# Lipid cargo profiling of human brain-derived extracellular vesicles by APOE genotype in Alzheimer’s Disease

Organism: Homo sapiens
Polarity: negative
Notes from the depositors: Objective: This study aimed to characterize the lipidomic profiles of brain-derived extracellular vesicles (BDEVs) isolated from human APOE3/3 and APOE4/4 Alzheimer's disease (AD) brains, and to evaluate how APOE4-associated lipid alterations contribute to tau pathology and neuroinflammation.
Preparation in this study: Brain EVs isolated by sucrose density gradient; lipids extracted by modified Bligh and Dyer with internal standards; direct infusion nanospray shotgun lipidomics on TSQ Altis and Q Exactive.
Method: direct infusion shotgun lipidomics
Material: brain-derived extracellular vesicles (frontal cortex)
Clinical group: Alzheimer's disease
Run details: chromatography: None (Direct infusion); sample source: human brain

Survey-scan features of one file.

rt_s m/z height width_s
115 772.551 1.1e5 5
115 580.326 1.0e5 5
115 852.507 1.0e5 6
115 723.480 1.0e5 3
115 657.579 1.0e5 2
115 599.321 1.0e5 2
115 872.843 9.9e4 6
115 809.518 9.8e4 3
115 760.950 9.8e4 3
115 917.541 9.6e4 4
115 861.663 9.5e4 5
115 558.284 9.5e4 5
115 636.352 9.2e4 5
115 642.946 9.2e4 6
115 745.504 9.1e4 9
115 744.520 9.1e4 2
115 643.555 8.8e4 5
115 821.632 8.8e4 5
115 752.501 8.8e4 5
115 725.514 8.6e4 4
115 881.521 8.5e4 3
115 578.275 8.4e4 3
115 992.925 8.4e4 7
115 812.581 8.0e4 2
115 760.551 8.0e4 2
115 571.498 7.9e4 4
115 837.624 7.9e4 4
115 725.477 7.9e4 7
115 721.504 7.8e4 5
115 876.938 7.8e4 6
115 949.531 7.8e4 4
115 651.477 7.8e4 5
115 627.561 7.7e4 5
115 825.933 7.6e4 7
115 858.626 7.5e4 5
115 784.511 7.5e4 5
115 915.644 7.5e4 6
115 594.380 7.3e4 4
115 654.560 7.2e4 5
115 818.629 7.0e4 6
115 841.536 6.9e4 5
115 715.005 6.9e4 6
115 725.939 6.8e4 5
115 771.518 6.5e4 3
115 754.576 6.4e4 5
115 830.552 6.3e4 5
115 575.482 6.3e4 6
115 930.637 6.3e4 5
115 584.952 6.3e4 3
115 842.549 6.3e4 6
115 676.949 6.2e4 9
115 631.509 6.2e4 3
115 798.531 6.1e4 3
115 603.477 6.0e4 5
115 601.323 6.0e4 3
115 622.373 5.8e4 4
115 674.368 5.7e4 6
115 868.565 5.7e4 9
115 670.592 5.5e4 8
115 759.942 5.5e4 7
115 556.305 5.5e4 5
115 804.539 5.4e4 6
115 565.440 5.3e4 7
115 778.539 5.3e4 6
115 896.494 5.2e4 4
115 658.573 5.1e4 7
115 768.958 5.0e4 12
115 830.520 4.8e4 5
115 769.519 4.4e4 8
115 769.503 4.2e4 4
116 866.520 7.4e4 5
116 828.577 6.2e4 5
116 807.504 6.1e4 6
116 710.952 4.5e4 6
116 936.844 4.3e4 7
116 587.245 3.7e4 12
116 559.214 3.5e4 4
117 850.649 9.6e4 5
117 703.521 1.4e5 3
117 926.935 1.3e5 7
117 630.496 1.2e5 6
117 692.944 1.2e5 3
117 860.943 1.1e5 7
117 712.487 1.1e5 6
117 942.928 1.1e5 3
117 626.529 9.7e4 6
117 892.932 9.6e4 7
117 723.498 9.0e4 6
117 699.479 9.0e4 3
117 658.527 8.8e4 6
117 792.939 8.8e4 6
117 844.608 8.3e4 5
117 850.525 8.2e4 6
117 943.805 8.2e4 4
117 727.529 7.8e4 5
117 729.564 7.7e4 6
117 810.565 7.6e4 5
117 595.388 7.6e4 9
117 562.315 7.5e4 2
117 856.538 7.3e4 10
117 742.498 7.2e4 6
117 736.989 6.9e4 10
117 805.503 6.6e4 6
117 717.942 6.4e4 6
117 812.510 6.3e4 10
117 660.450 6.3e4 4
117 681.525 5.8e4 3
117 776.438 5.7e4 8
117 922.657 5.6e4 6
117 908.926 5.5e4 6
117 910.940 5.4e4 8
117 755.543 5.3e4 7
117 627.477 5.3e4 6
117 859.628 5.2e4 5
117 661.547 5.0e4 3
117 793.559 4.7e4 6
117 876.653 4.3e4 3
117 835.569 4.2e4 7
117 558.314 4.1e4 5
117 804.956 4.0e4 7
117 800.508 4.0e4 6
117 655.564 4.0e4 5
118 958.922 3.9e4 5
120 594.380 2.6e4 3
120 971.944 2.1e4 6
122 585.245 2.1e4 4
122 736.407 2.0e4 3
123 694.958 2.4e4 7
123 851.528 2.1e4 3
123 764.538 2.2e4 3
125 709.945 1.4e5 3
125 775.937 1.3e5 3
125 634.949 1.3e5 2
125 792.938 1.2e5 3
125 576.955 1.2e5 2
125 619.918 1.1e5 2
125 675.942 1.1e5 3
125 584.952 1.1e5 2
125 725.939 1.1e5 4
125 667.945 1.1e5 3
125 825.933 1.0e5 3
125 759.942 1.0e5 3
125 626.952 9.7e4 2
125 868.953 9.7e4 2
125 767.939 9.6e4 3
125 740.012 9.2e4 6
125 968.946 9.1e4 3
125 711.480 9.0e4 3
125 684.946 8.8e4 3
125 717.942 8.4e4 6
125 728.515 8.0e4 8
125 617.948 7.7e4 7
125 723.982 7.1e4 6
125 908.926 7.0e4 3
125 601.953 6.9e4 3
125 627.477 6.0e4 9
125 776.438 5.8e4 2
125 603.477 5.5e4 12
125 660.956 4.5e4 5
125 971.945 3.9e4 3
125 560.592 3.9e4 6
125 751.509 3.8e4 4
125 754.517 3.8e4 6
125 754.942 3.5e4 5
126 562.589 2.6e4 5
126 681.580 3.7e4 5
128 861.663 7.5e4 5
128 808.528 5.6e4 8
128 587.319 4.5e4 6
128 782.568 3.8e4 9
129 862.609 1.4e5 3
129 724.989 1.4e5 3
129 900.625 1.4e5 2
129 973.785 1.3e5 3
129 684.608 1.3e5 5
129 723.498 1.2e5 3
129 764.523 1.2e5 4
129 901.546 1.2e5 3
129 736.507 1.2e5 4
129 580.326 1.2e5 2
129 826.942 1.2e5 3
129 655.508 1.2e5 3
129 619.416 1.1e5 3
129 992.926 1.1e5 4
129 875.678 1.1e5 3
129 842.935 1.1e5 3
129 564.331 1.1e5 3
129 840.533 1.1e5 6
129 754.539 1.1e5 4
129 596.358 1.1e5 3
129 832.645 1.1e5 3
129 643.556 1.1e5 3
129 582.284 1.1e5 3
129 772.552 1.0e5 3
129 882.513 1.0e5 3
129 708.438 9.6e4 4
129 820.515 9.5e4 3
129 892.535 9.5e4 3
129 833.520 9.2e4 3
129 942.928 9.2e4 3
129 721.504 9.0e4 3
129 949.531 8.9e4 3
129 809.518 8.8e4 3
129 798.531 8.7e4 4
129 917.542 8.7e4 3
129 710.623 8.6e4 4
129 858.626 8.4e4 4
129 770.954 8.4e4 3
129 821.519 8.3e4 3
129 752.501 8.2e4 3
129 850.525 8.1e4 4
129 699.480 8.0e4 3
129 729.545 8.0e4 3
129 757.504 7.9e4 4
129 725.514 7.9e4 3
129 701.998 7.8e4 3
129 898.510 7.8e4 3
129 599.321 7.5e4 4
129 722.514 7.0e4 7
129 651.477 7.0e4 3
129 988.846 6.9e4 3
129 760.551 6.7e4 4
129 654.561 6.7e4 4
129 754.577 6.7e4 4
129 780.518 6.6e4 4
129 562.315 6.6e4 3
129 778.538 6.5e4 5
129 807.504 6.5e4 4
129 866.520 6.4e4 6
129 805.503 6.4e4 4
129 794.951 6.3e4 8
129 727.530 6.3e4 4
129 881.521 6.3e4 3
129 796.515 6.0e4 3
129 711.982 6.0e4 8
129 676.950 5.9e4 3
129 976.932 5.9e4 7
129 925.928 5.6e4 3
129 627.561 5.5e4 4
129 886.510 5.5e4 3
129 681.525 5.5e4 7
129 751.005 5.4e4 6
129 839.642 5.3e4 7
129 556.305 5.0e4 6
129 631.509 4.8e4 8
129 771.518 4.7e4 4
129 591.404 4.6e4 5
129 674.368 4.5e4 6
129 808.933 4.3e4 5
129 694.958 4.3e4 6
129 819.519 4.0e4 4
129 601.499 1.3e5 3
129 810.566 1.3e5 3
129 880.499 1.2e5 3
129 642.946 1.2e5 3
129 746.515 1.2e5 4
129 659.948 1.2e5 3
129 778.518 1.1e5 3
129 745.504 1.1e5 3
129 558.333 1.1e5 3
129 626.529 1.1e5 4
129 806.533 1.0e5 4
129 589.498 1.0e5 3
129 657.580 9.6e4 3
129 634.949 9.2e4 4
129 821.632 9.2e4 4
129 680.576 9.0e4 7
129 812.581 8.8e4 3
129 818.629 8.4e4 3
129 599.529 8.3e4 5
129 856.537 7.6e4 3
129 670.592 7.6e4 5
129 821.536 7.3e4 4
129 668.577 6.8e4 4
129 725.477 6.8e4 8
129 681.504 6.6e4 4
129 826.491 6.4e4 8
129 830.552 6.4e4 7
129 853.509 6.1e4 6
129 930.637 5.9e4 5
129 736.488 5.4e4 10
129 565.440 5.3e4 6
129 790.597 5.3e4 6
129 595.388 5.1e4 4
129 683.503 5.0e4 3
129 614.529 4.9e4 3
129 647.467 4.8e4 5
129 611.096 4.8e4 4
129 661.548 4.3e4 5
131 660.956 2.5e4 3
133 779.521 2.2e4 6
133 858.930 2.1e4 5
133 954.844 2.2e4 5
134 854.503 3.9e4 8
134 865.504 3.4e4 4
134 812.509 3.3e4 5
134 641.351 3.0e4 5
134 768.958 2.8e4 7
134 652.384 2.6e4 6
134 589.243 2.3e4 5
136 734.943 2.0e4 5
137 562.588 2.1e4 6
137 560.591 2.9e4 7
138 868.565 2.8e4 2
139 737.494 1.3e5 4
139 822.529 9.4e4 6
139 599.321 9.2e4 3
139 710.624 8.1e4 19
139 934.540 7.5e4 18
139 911.564 5.8e4 4
139 809.939 5.6e4 5
139 711.981 5.4e4 3
139 808.528 5.1e4 3
139 694.958 4.7e4 9
139 835.569 4.6e4 10
139 709.441 4.4e4 4
139 558.314 4.3e4 7
139 773.554 4.3e4 14
139 838.524 4.0e4 4
139 744.955 4.0e4 5
139 571.498 5.7e4 4
139 614.529 5.0e4 7
139 780.517 4.9e4 19
139 750.503 4.5e4 3
139 630.552 3.6e4 4
140 892.931 1.3e5 3
140 842.935 1.2e5 3
140 792.938 1.1e5 3
140 709.945 1.1e5 5
140 724.487 1.0e5 3
140 634.949 9.2e4 4
140 576.955 9.2e4 5
140 626.952 8.3e4 6
140 759.942 7.5e4 5
140 934.945 7.1e4 4
140 958.922 6.8e4 8
140 875.930 6.6e4 5
140 675.942 6.6e4 8
140 767.940 5.6e4 7
140 908.926 5.0e4 10
140 617.948 5.0e4 9
140 971.945 4.1e4 6
140 790.941 4.1e4 6
140 594.380 3.6e4 5
140 559.213 3.3e4 12
140 595.388 3.2e4 7
140 642.946 1.3e5 5
140 868.952 7.7e4 5
140 775.936 6.7e4 12
140 725.514 5.4e4 6
140 854.522 4.2e4 5
140 900.527 3.6e4 8
140 737.511 3.2e4 4
141 771.518 4.3e4 5
141 751.005 4.0e4 6
142 681.580 4.4e4 8
142 854.504 3.9e4 3
142 619.417 1.1e5 17
142 804.542 8.6e4 8
142 960.938 7.9e4 19
142 728.514 7.5e4 8
142 794.951 7.4e4 19
142 935.671 6.6e4 5
142 851.528 6.2e4 17
142 608.321 5.5e4 4
142 922.659 5.2e4 8
142 866.660 5.1e4 18
142 823.566 4.9e4 20
142 788.584 4.9e4 6
142 634.337 4.8e4 5
142 772.535 4.8e4 8
142 795.573 4.7e4 8
142 800.510 4.6e4 5
142 660.955 4.5e4 14
142 749.997 4.5e4 7
142 954.843 4.1e4 2
142 876.652 3.9e4 6
144 661.548 3.2e4 10
144 756.518 3.0e4 5
144 623.529 2.6e4 4
145 601.324 2.6e4 8
145 850.667 3.2e4 7
145 658.572 3.2e4 5
146 736.488 5.6e4 7
146 594.380 4.9e4 5
146 830.520 4.7e4 10
146 587.319 4.5e4 4
146 901.629 4.4e4 13
146 808.512 4.3e4 9
146 781.573 4.2e4 3
146 560.591 3.4e4 3
146 737.511 2.7e4 6
147 917.542 6.5e4 6
147 755.543 4.2e4 7
147 971.945 3.3e4 13
147 879.672 2.6e4 6
148 602.520 1.3e5 18
148 875.659 1.2e5 9
148 738.541 1.2e5 10
148 573.485 1.2e5 18
